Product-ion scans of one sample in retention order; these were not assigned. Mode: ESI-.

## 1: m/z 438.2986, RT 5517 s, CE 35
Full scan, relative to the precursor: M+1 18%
strong (>30%): 377.336
medium (5-30%): 378.350

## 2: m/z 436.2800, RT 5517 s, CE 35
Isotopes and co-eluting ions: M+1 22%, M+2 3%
strong (>30%): 375.353 195.966
medium (5-30%): 140.013

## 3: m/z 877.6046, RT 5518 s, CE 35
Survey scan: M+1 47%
strong (>30%): 819.388 438.390
medium (5-30%): 860.271 849.285 835.144 832.025 802.501 739.174 710.004 695.299 581.629 580.300 525.499 439.206 295.339
weak (<5%): 420.200 297.289 281.240

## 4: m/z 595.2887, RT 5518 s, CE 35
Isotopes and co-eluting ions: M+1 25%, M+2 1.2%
strong (>30%): 315.084 279.279 241.076
medium (5-30%): 415.337 333.199 316.091 280.343 242.016 223.089
weak (<5%): 560.277

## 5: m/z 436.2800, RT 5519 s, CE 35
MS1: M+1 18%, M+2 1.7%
strong (>30%): 375.269 239.261 196.035
medium (5-30%): 139.928
weak (<5%): 393.278 392.231

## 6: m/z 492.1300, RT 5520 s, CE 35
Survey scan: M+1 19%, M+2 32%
strong (>30%): 456.239 454.230
medium (5-30%): 455.336

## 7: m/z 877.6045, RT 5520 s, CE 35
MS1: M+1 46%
strong (>30%): 819.469
medium (5-30%): 861.410 860.550 832.359 791.818 663.714 619.269 564.845 529.061
weak (<5%): 790.966 439.670 419.184 381.164 296.137

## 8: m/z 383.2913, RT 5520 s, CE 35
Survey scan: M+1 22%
strong (>30%): 365.371 127.012
medium (5-30%): 339.336 145.052

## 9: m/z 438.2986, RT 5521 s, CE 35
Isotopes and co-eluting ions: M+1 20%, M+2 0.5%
strong (>30%): 378.341
medium (5-30%): 379.309
weak (<5%): 396.261

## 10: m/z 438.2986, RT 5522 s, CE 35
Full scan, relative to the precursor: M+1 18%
strong (>30%): 378.343 377.327

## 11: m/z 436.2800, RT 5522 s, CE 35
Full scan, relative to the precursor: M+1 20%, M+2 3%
strong (>30%): 375.355 195.991
medium (5-30%): 139.982

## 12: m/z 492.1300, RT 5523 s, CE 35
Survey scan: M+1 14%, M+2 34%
strong (>30%): 456.250 454.218
medium (5-30%): 455.352

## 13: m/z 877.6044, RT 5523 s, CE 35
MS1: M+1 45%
strong (>30%): 819.505
medium (5-30%): 860.365 695.514 438.432
weak (<5%): 863.627 846.931 818.539 512.119 439.298

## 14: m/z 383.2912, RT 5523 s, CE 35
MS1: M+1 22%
strong (>30%): 365.324 339.377 321.376 127.002
medium (5-30%): 145.028

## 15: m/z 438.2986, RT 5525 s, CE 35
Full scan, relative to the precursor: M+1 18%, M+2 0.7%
strong (>30%): 378.303 377.348

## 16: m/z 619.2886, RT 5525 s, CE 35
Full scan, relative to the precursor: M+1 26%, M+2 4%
strong (>30%): 315.077 303.283 241.060
medium (5-30%): 333.173 316.038 304.288 259.252 223.006

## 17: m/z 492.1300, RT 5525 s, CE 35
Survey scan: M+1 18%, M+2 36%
strong (>30%): 456.245 454.188
medium (5-30%): 455.325

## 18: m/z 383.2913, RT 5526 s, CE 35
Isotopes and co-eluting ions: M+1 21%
strong (>30%): 365.265 127.036
medium (5-30%): 339.373 144.964
weak (<5%): 366.361

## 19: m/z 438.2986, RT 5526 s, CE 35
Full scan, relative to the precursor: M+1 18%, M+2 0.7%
strong (>30%): 378.381
medium (5-30%): 379.356

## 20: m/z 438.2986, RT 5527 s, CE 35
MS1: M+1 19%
strong (>30%): 377.315
medium (5-30%): 378.324

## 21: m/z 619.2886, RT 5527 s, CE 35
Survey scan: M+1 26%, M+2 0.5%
strong (>30%): 315.054 303.229 240.997 222.989
medium (5-30%): 333.122 316.057 304.320 259.236
weak (<5%): 602.077

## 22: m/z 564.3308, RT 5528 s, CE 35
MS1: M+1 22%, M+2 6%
strong (>30%): 504.350
weak (<5%): 496.339

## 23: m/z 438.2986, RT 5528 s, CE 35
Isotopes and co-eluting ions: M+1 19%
strong (>30%): 378.355
medium (5-30%): 379.353

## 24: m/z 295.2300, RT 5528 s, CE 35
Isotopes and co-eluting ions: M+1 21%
strong (>30%): 179.157
medium (5-30%): 260.085 223.284 207.235 181.116 169.199 127.016 112.949
weak (<5%): 267.296 195.103

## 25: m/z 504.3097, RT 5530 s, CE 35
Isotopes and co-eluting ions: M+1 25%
strong (>30%): 307.319
medium (5-30%): 279.277
weak (<5%): 468.156

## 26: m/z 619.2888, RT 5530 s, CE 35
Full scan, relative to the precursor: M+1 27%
strong (>30%): 315.146 303.286 241.082
medium (5-30%): 333.179 316.229 304.371 259.265 222.950

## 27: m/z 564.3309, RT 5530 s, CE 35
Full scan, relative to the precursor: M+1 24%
strong (>30%): 504.305
medium (5-30%): 496.404

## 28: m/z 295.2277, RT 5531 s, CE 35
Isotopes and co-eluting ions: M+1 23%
strong (>30%): 277.204 251.148 179.020
medium (5-30%): 278.762 265.224 259.150 249.286 238.896 237.244 233.227 207.165 197.070 181.083 168.863 124.945 113.031 110.879 84.935
weak (<5%): 235.199

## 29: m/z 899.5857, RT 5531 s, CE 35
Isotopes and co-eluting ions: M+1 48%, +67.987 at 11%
strong (>30%): 438.457
medium (5-30%): 377.389

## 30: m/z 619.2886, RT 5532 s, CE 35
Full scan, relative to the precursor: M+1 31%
strong (>30%): 315.168 303.367 222.995
medium (5-30%): 601.101 333.118 259.087 241.025

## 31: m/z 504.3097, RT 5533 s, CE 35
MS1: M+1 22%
strong (>30%): 307.293
medium (5-30%): 279.339

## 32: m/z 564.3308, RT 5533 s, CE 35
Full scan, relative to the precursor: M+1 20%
strong (>30%): 504.404
medium (5-30%): 496.402

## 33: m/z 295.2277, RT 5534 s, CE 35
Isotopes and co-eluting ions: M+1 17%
strong (>30%): 251.295 179.155
medium (5-30%): 276.745 259.066 197.081 181.172 169.174 112.968
weak (<5%): 259.943 94.908

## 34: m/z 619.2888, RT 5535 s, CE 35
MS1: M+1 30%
strong (>30%): 315.123 303.331 241.087 223.049
medium (5-30%): 333.066 259.126
weak (<5%): 439.248

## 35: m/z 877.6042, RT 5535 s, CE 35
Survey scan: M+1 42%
strong (>30%): 840.732 827.771 816.337 809.116 581.654 507.172
medium (5-30%): 857.610 833.424 823.065 818.760 817.886 812.950 805.226 721.805 718.630 658.222 533.352 431.261 429.270 416.308 377.198 266.755

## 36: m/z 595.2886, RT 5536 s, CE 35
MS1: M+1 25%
strong (>30%): 315.139 279.346 240.996
medium (5-30%): 333.074 223.051
weak (<5%): 541.460 521.882 259.106

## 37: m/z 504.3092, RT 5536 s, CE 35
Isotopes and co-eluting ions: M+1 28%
strong (>30%): 307.291
medium (5-30%): 468.130 279.266

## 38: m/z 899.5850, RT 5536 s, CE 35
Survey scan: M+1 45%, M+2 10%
strong (>30%): 438.420
medium (5-30%): 377.348

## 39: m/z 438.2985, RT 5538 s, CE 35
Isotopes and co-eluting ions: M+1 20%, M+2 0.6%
strong (>30%): 377.337
medium (5-30%): 378.407

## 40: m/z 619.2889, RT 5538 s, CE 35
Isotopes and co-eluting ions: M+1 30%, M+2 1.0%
strong (>30%): 315.035 303.323 241.003
medium (5-30%): 439.018 333.048 259.232 223.063

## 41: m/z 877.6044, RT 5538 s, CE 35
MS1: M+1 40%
strong (>30%): 438.339
medium (5-30%): 859.503 843.787 817.576 751.575 295.279
weak (<5%): 582.464 581.518 436.844

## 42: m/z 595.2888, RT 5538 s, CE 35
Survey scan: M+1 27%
strong (>30%): 315.164 279.271 241.119 223.092
medium (5-30%): 549.213 333.229
weak (<5%): 577.424 518.470

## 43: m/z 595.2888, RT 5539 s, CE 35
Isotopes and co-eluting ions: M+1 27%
strong (>30%): 315.037 279.290 241.009 223.030
medium (5-30%): 578.083 552.366 551.511 550.299 333.045 316.147 280.342 223.969
weak (<5%): 559.886

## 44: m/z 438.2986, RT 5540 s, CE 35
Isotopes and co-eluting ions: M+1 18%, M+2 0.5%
strong (>30%): 377.362
medium (5-30%): 378.434

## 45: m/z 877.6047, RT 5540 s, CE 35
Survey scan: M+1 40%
strong (>30%): 859.330 817.551 803.222 595.449 581.670 419.323 295.335 283.332
medium (5-30%): 833.163 832.239 818.322 758.025 739.806 729.342 726.397 709.215 599.558 593.546 547.714 439.181 315.068 297.368

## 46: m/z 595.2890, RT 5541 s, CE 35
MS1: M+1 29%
strong (>30%): 315.148 279.270 241.073
medium (5-30%): 415.299 333.185 316.050 280.332 223.039
weak (<5%): 528.526

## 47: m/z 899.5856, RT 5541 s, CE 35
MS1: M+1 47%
strong (>30%): 438.406
medium (5-30%): 377.432

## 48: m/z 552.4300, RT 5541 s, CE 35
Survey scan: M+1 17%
strong (>30%): 492.443 456.262 363.450 305.197 221.875
medium (5-30%): 538.196 534.263 520.465 516.237 514.349 502.411 484.188 467.186 465.172 454.222 309.968 219.915
weak (<5%): 510.805 508.656

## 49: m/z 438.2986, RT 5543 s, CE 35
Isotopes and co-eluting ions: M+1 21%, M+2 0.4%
strong (>30%): 377.324
medium (5-30%): 378.318

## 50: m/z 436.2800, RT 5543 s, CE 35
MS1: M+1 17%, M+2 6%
strong (>30%): 375.332 196.031
medium (5-30%): 239.277 139.976
weak (<5%): 393.307

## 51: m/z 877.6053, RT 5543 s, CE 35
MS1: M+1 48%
strong (>30%): 819.504 438.415
medium (5-30%): 727.528 695.489 439.248
weak (<5%): 840.147 810.745

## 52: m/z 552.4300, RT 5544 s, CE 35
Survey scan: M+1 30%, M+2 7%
strong (>30%): 516.234 514.186 492.429 456.390 363.374 221.834
medium (5-30%): 534.299 532.878 521.585 509.342 506.149 493.867 478.314 465.409 463.528 454.124 423.472 305.269
weak (<5%): 508.033 394.353 326.886 231.175

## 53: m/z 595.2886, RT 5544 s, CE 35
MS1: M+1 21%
strong (>30%): 315.121 279.243 241.057
medium (5-30%): 559.608 333.175 316.158 242.035 223.045
weak (<5%): 578.870 280.338

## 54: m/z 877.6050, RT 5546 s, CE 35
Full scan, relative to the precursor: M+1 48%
strong (>30%): 860.308 819.500 438.323
medium (5-30%): 828.725 807.476 633.618 606.354 592.830 532.459 439.253 420.303
weak (<5%): 834.524 582.395 436.941

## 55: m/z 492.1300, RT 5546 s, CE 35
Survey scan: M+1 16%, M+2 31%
strong (>30%): 456.298 454.253
medium (5-30%): 455.450
weak (<5%): 281.325

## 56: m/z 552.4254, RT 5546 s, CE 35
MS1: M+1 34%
strong (>30%): 492.397 456.238 363.422 221.863
medium (5-30%): 534.397 524.320 516.179 515.233 514.069 508.095 506.528 494.492 464.398 454.235 451.396 437.352 436.294 220.804 219.902 203.780
weak (<5%): 466.002 457.235

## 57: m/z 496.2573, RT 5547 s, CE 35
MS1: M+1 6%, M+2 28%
strong (>30%): 438.488
weak (<5%): 458.354 435.414

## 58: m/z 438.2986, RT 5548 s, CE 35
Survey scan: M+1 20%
strong (>30%): 377.360
medium (5-30%): 378.360

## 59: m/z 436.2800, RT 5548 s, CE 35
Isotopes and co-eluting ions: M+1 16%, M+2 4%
strong (>30%): 375.316 196.055
medium (5-30%): 139.996

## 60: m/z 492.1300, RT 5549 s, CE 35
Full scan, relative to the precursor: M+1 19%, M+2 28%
strong (>30%): 456.248 454.298
medium (5-30%): 455.397 295.352 281.301

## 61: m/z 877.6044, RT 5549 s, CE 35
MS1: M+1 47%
strong (>30%): 819.438 294.998
medium (5-30%): 785.480 605.080 438.471

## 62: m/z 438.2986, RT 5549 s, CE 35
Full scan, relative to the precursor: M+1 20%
strong (>30%): 378.356
medium (5-30%): 379.436
weak (<5%): 396.368

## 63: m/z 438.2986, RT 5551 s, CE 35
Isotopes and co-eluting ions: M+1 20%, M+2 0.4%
strong (>30%): 378.321 377.329

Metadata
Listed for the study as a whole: food metagenome, blank sample
Instrument: LTQ-FT (Thermo Fisher Scientific)
Sample: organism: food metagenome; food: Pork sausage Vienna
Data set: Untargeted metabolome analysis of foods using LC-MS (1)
